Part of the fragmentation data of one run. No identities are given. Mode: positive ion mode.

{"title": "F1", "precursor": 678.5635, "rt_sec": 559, "mzs": [173.154, 233.174, 283.259, 299.240, 337.105, 338.109, 365.136, 366.140, 495.257, 656.508, 663.477, 673.437, 674.972, 675.476, 675.975, 676.470, 676.673, 676.981], "intensities": [127, 87, 174, 84, 587, 174, 999, 158, 121, 87, 87, 84, 178, 181, 228, 90, 97, 121]}

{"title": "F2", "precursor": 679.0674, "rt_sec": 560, "mzs": [115.109, 243.163, 261.102, 262.260, 337.105, 338.108, 352.275, 365.137, 366.140, 496.286, 632.905, 661.536, 675.481, 675.890, 675.992, 676.490, 677.034, 677.448], "intensities": [122, 122, 101, 105, 311, 197, 101, 999, 239, 109, 105, 109, 139, 105, 172, 151, 180, 332]}

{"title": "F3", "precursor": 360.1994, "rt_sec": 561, "mzs": [105.033, 106.035, 107.966, 149.092, 163.075, 164.081, 170.131, 192.946, 205.080, 320.253, 338.805, 358.259], "intensities": [261, 83, 274, 52, 999, 138, 50, 60, 50, 50, 50, 47]}

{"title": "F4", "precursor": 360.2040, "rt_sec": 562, "mzs": [105.033, 107.968, 162.905, 163.075, 164.079, 191.009, 284.832, 333.919, 339.134], "intensities": [251, 51, 91, 999, 251, 69, 76, 80, 76]}

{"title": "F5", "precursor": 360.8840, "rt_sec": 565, "mzs": [105.016, 105.034, 106.041, 107.040, 107.964, 163.076, 164.079, 190.904, 192.943, 210.953, 226.955, 243.165, 327.822, 343.160], "intensities": [48, 252, 50, 48, 50, 999, 113, 78, 96, 48, 86, 48, 68, 113]}

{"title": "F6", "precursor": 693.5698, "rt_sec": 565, "mzs": [116.086, 117.091, 137.117, 157.125, 173.153, 175.131, 176.145, 280.257, 293.255, 311.313, 319.744, 526.815, 685.006, 685.518, 686.564, 690.508, 691.487, 691.521], "intensities": [284, 986, 358, 419, 543, 419, 395, 456, 308, 284, 296, 284, 641, 999, 308, 530, 691, 653]}

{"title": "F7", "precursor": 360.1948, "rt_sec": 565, "mzs": [105.031, 106.037, 107.966, 149.024, 163.075, 164.079, 297.201], "intensities": [234, 73, 105, 64, 999, 240, 58]}

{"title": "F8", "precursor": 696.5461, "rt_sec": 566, "mzs": [115.111, 146.109, 173.154, 177.136, 225.226, 231.192, 233.179, 467.381, 685.018, 685.501, 686.025, 687.512, 693.532, 693.667, 693.926, 694.032, 694.535, 695.036], "intensities": [183, 74, 300, 74, 77, 137, 94, 97, 131, 94, 100, 83, 962, 131, 80, 999, 485, 291]}

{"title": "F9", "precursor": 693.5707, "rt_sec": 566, "mzs": [115.110, 157.130, 159.141, 173.153, 174.156, 221.086, 231.197, 233.174, 250.199, 298.745, 685.015, 685.516, 686.023, 687.503, 687.991, 690.537, 690.582, 691.497], "intensities": [475, 254, 213, 999, 221, 213, 287, 467, 229, 360, 950, 524, 688, 262, 328, 229, 377, 631]}

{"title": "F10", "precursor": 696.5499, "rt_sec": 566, "mzs": [115.111, 173.154, 174.155, 231.195, 347.279, 424.333, 429.282, 685.014, 685.516, 686.022, 693.012, 693.530, 694.033, 694.453, 694.534, 695.038], "intensities": [128, 80, 50, 62, 52, 43, 52, 153, 111, 95, 50, 999, 845, 41, 494, 209]}

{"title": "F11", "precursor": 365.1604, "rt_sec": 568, "mzs": [133.085, 158.965, 184.893, 226.948, 243.100, 299.116], "intensities": [793, 558, 382, 617, 999, 705]}

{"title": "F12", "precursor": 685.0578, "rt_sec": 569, "mzs": [115.113, 173.153, 175.132, 214.158, 231.196, 233.171, 269.719, 298.739, 301.217, 313.208, 330.239, 356.776, 681.488, 681.848, 682.179, 682.517, 682.838, 683.495], "intensities": [528, 603, 718, 347, 818, 322, 347, 595, 446, 380, 595, 355, 380, 388, 322, 281, 314, 999]}

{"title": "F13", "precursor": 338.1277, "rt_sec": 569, "mzs": [107.969, 200.860, 295.097, 319.275, 335.359, 335.811], "intensities": [999, 908, 908, 999, 908, 863]}

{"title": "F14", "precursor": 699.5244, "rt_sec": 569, "mzs": [173.153, 695.544, 696.010, 696.511, 697.011, 697.511, 698.013], "intensities": [72, 43, 661, 999, 560, 118, 68]}

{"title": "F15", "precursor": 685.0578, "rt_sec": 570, "mzs": [115.112, 117.093, 173.153, 174.154, 231.193, 241.196, 251.200, 269.716, 272.200, 298.737, 299.244, 327.762, 347.274, 356.786, 539.915, 681.988, 682.555, 683.165], "intensities": [538, 205, 999, 302, 384, 256, 241, 671, 241, 241, 241, 532, 251, 195, 215, 282, 266, 200]}

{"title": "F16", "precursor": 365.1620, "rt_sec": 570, "mzs": [141.051, 141.110, 163.072, 175.110, 195.120, 243.093, 303.098], "intensities": [999, 957, 791, 874, 999, 541, 874]}

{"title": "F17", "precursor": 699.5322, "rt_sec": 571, "mzs": [115.113, 173.153, 688.000, 696.010, 696.512, 697.013, 697.513, 698.014], "intensities": [45, 65, 48, 825, 999, 688, 192, 86]}

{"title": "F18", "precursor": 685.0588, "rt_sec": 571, "mzs": [115.110, 117.090, 173.154, 174.151, 231.193, 233.174, 269.717, 289.237, 291.214, 298.741, 299.244, 327.762, 328.263, 328.776, 405.323, 682.475, 682.843, 683.496], "intensities": [211, 414, 999, 180, 387, 374, 176, 291, 150, 246, 277, 295, 176, 211, 180, 150, 264, 172]}

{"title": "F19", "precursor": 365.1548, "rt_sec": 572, "mzs": [129.988, 189.102, 243.099, 347.314], "intensities": [689, 723, 999, 723]}

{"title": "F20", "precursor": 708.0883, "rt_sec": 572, "mzs": [117.090, 227.202, 282.816, 283.074, 365.136, 365.886, 366.137, 422.064, 495.257, 537.335, 551.328, 559.439, 703.992, 704.501, 704.867, 704.986, 705.495, 706.468], "intensities": [108, 88, 88, 96, 999, 92, 419, 96, 119, 88, 131, 88, 135, 177, 138, 296, 138, 192]}

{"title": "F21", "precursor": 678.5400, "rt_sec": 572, "mzs": [115.111, 157.131, 158.963, 173.156, 214.159, 231.193, 233.175, 289.235, 313.196, 337.102, 365.136, 366.137, 402.236, 495.272, 551.333, 663.443, 675.761, 676.166], "intensities": [108, 83, 83, 128, 87, 128, 215, 128, 90, 347, 999, 187, 87, 97, 94, 135, 87, 90]}

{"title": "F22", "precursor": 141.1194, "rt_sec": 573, "mzs": [98.071, 112.086, 139.126], "intensities": [103, 999, 108]}

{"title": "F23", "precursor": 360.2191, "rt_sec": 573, "mzs": [105.033, 106.039, 107.966, 163.075, 164.077, 190.902, 194.154, 228.905, 233.910, 269.874, 325.206], "intensities": [488, 79, 94, 999, 208, 98, 98, 75, 87, 79, 55]}

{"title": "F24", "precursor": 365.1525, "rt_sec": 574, "mzs": [130.992, 192.948, 226.954, 243.096, 244.101, 284.810, 324.053, 344.755, 348.275, 350.110], "intensities": [791, 874, 833, 999, 916, 708, 791, 791, 791, 999]}

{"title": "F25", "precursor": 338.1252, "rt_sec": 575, "mzs": [141.072, 152.078, 221.112], "intensities": [874, 999, 874]}

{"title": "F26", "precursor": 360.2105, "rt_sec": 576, "mzs": [105.034, 107.965, 129.986, 163.074, 164.078, 190.904, 192.941, 197.015, 226.903, 226.948, 330.205], "intensities": [425, 71, 68, 999, 158, 48, 116, 64, 81, 68, 68]}

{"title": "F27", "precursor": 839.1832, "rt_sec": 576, "mzs": [102.100, 115.110, 116.113, 117.091, 173.156, 227.200, 231.198, 233.175, 289.235, 291.223, 313.210, 339.127, 347.275, 487.326, 835.921, 836.594, 837.145, 837.295], "intensities": [253, 999, 301, 434, 457, 434, 373, 325, 313, 253, 349, 241, 241, 265, 277, 349, 373, 301]}

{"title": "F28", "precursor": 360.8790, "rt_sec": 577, "mzs": [105.034, 106.037, 107.969, 139.913, 149.135, 163.075, 164.078, 165.081, 192.941, 232.968, 327.185, 343.154, 344.157, 359.220], "intensities": [216, 53, 99, 44, 46, 999, 154, 46, 57, 48, 60, 193, 67, 44]}

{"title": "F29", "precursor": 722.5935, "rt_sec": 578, "mzs": [115.076, 115.110, 117.092, 173.152, 233.177, 320.249, 379.302, 400.193, 441.322, 570.099, 714.533, 715.037, 717.026, 718.867, 719.538, 719.881, 720.147, 720.888], "intensities": [999, 735, 603, 811, 660, 528, 453, 471, 509, 490, 717, 585, 528, 547, 603, 471, 471, 585]}

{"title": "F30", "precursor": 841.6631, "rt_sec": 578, "mzs": [115.112, 117.090, 173.154, 175.133, 176.143, 185.137, 189.145, 214.156, 231.197, 233.175, 289.241, 302.724, 347.271, 838.553, 838.640, 839.140, 839.639, 840.141], "intensities": [250, 180, 200, 105, 81, 73, 73, 73, 96, 93, 107, 73, 102, 75, 831, 999, 476, 209]}

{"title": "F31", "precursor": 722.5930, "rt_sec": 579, "mzs": [115.109, 117.092, 173.153, 175.135, 231.195, 233.177, 283.267, 291.214, 307.263, 612.928, 705.496, 714.032, 714.539, 716.483, 719.496, 719.539, 720.504, 720.612], "intensities": [849, 471, 792, 368, 368, 459, 333, 333, 368, 321, 298, 999, 459, 321, 356, 356, 528, 356]}

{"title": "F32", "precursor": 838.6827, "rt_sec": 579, "mzs": [115.004, 115.082, 115.114, 117.090, 173.153, 175.128, 227.201, 231.197, 233.175, 270.708, 289.237, 291.182, 315.206, 407.304, 686.793, 735.284, 836.548, 836.672], "intensities": [193, 290, 258, 379, 999, 572, 298, 749, 282, 193, 379, 218, 193, 258, 201, 209, 250, 218]}

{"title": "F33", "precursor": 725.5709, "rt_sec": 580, "mzs": [115.113, 117.090, 173.152, 174.156, 215.152, 231.193, 269.721, 487.331, 714.037, 715.052, 721.980, 722.359, 722.552, 723.054, 723.189, 723.246, 723.555, 724.050], "intensities": [77, 124, 192, 57, 57, 121, 80, 58, 99, 69, 79, 58, 999, 889, 110, 104, 513, 234]}

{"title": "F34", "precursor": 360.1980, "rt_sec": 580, "mzs": [105.034, 106.040, 107.966, 145.068, 163.075, 164.080, 164.107, 274.974, 358.263], "intensities": [140, 69, 93, 54, 999, 176, 51, 54, 47]}

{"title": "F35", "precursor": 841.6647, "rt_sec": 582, "mzs": [115.110, 117.091, 173.154, 175.134, 231.196, 232.196, 233.174, 831.131, 838.636, 839.138, 839.300, 839.547, 839.638, 840.001, 840.143], "intensities": [63, 97, 148, 68, 92, 66, 52, 53, 999, 951, 42, 46, 908, 46, 309]}

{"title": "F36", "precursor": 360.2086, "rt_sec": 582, "mzs": [105.034, 107.966, 123.944, 135.044, 163.075, 164.081, 190.913, 195.120], "intensities": [201, 76, 58, 48, 999, 122, 58, 46]}

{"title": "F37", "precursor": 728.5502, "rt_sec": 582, "mzs": [115.110, 117.093, 173.153, 725.028, 725.531, 726.031, 726.541, 727.033], "intensities": [70, 52, 63, 568, 999, 553, 139, 76]}

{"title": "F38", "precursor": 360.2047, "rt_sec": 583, "mzs": [105.033, 106.038, 107.965, 108.968, 163.075, 164.079, 165.077, 192.951, 307.251], "intensities": [321, 90, 132, 48, 999, 136, 72, 52, 46]}

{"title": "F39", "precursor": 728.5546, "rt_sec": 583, "mzs": [173.152, 725.029, 725.532, 726.033, 726.532, 727.036], "intensities": [48, 496, 999, 327, 196, 49]}

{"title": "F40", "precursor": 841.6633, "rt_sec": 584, "mzs": [115.110, 173.154, 231.194, 233.173, 838.634, 839.138, 839.638, 840.140], "intensities": [53, 164, 92, 43, 999, 660, 469, 214]}

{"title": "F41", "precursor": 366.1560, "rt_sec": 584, "mzs": [109.065, 112.093, 133.084, 147.117, 149.128, 151.096, 163.081, 200.041, 243.098], "intensities": [768, 768, 730, 807, 768, 922, 999, 807, 960]}

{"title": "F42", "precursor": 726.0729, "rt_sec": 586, "mzs": [115.111, 117.090, 173.154, 231.197, 714.037, 714.537, 722.553, 723.054, 723.555, 724.058, 724.557], "intensities": [106, 46, 160, 53, 59, 52, 548, 999, 592, 196, 60]}

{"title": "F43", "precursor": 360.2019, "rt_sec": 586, "mzs": [105.033, 106.037, 107.963, 123.940, 149.026, 158.964, 163.075, 164.078, 165.076, 205.085], "intensities": [323, 117, 109, 43, 71, 52, 999, 217, 52, 46]}

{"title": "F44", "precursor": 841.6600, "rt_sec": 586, "mzs": [101.098, 115.110, 117.090, 173.153, 174.158, 175.132, 231.198, 233.174, 389.283, 830.101, 838.490, 838.635, 839.136, 839.639, 840.141], "intensities": [51, 104, 70, 310, 79, 41, 130, 55, 52, 59, 42, 713, 999, 496, 270]}

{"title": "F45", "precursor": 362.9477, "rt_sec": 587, "mzs": [105.033, 129.986, 151.104, 158.962, 159.967, 163.074, 164.078, 165.075, 187.922, 226.948, 246.159, 360.363], "intensities": [126, 189, 171, 315, 216, 999, 810, 198, 189, 333, 189, 315]}

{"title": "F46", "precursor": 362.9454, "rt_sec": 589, "mzs": [105.035, 116.074, 129.986, 158.964, 163.073, 164.076, 197.975, 226.952, 243.102, 361.369], "intensities": [444, 370, 370, 647, 888, 999, 296, 592, 481, 314]}

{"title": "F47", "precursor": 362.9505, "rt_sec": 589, "mzs": [105.027, 107.067, 158.964, 163.076, 164.076, 226.953, 242.087, 243.102, 292.884, 294.882], "intensities": [390, 322, 728, 999, 305, 813, 339, 322, 322, 356]}

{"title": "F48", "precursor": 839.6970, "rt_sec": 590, "mzs": [115.111, 117.090, 145.120, 173.153, 175.132, 185.131, 204.130, 226.949, 227.202, 231.197, 233.174, 257.038, 311.222, 328.766, 429.287, 541.113, 830.116, 838.119], "intensities": [436, 468, 152, 999, 360, 278, 152, 177, 190, 284, 158, 177, 247, 183, 215, 177, 240, 171]}

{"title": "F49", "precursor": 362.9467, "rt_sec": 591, "mzs": [105.032, 158.967, 163.076, 164.079, 192.943, 202.857, 226.949, 284.990, 341.202], "intensities": [371, 448, 999, 192, 282, 282, 295, 346, 269]}

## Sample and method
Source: Homo sapiens
Mass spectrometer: maXis
Material: skin swab
Study: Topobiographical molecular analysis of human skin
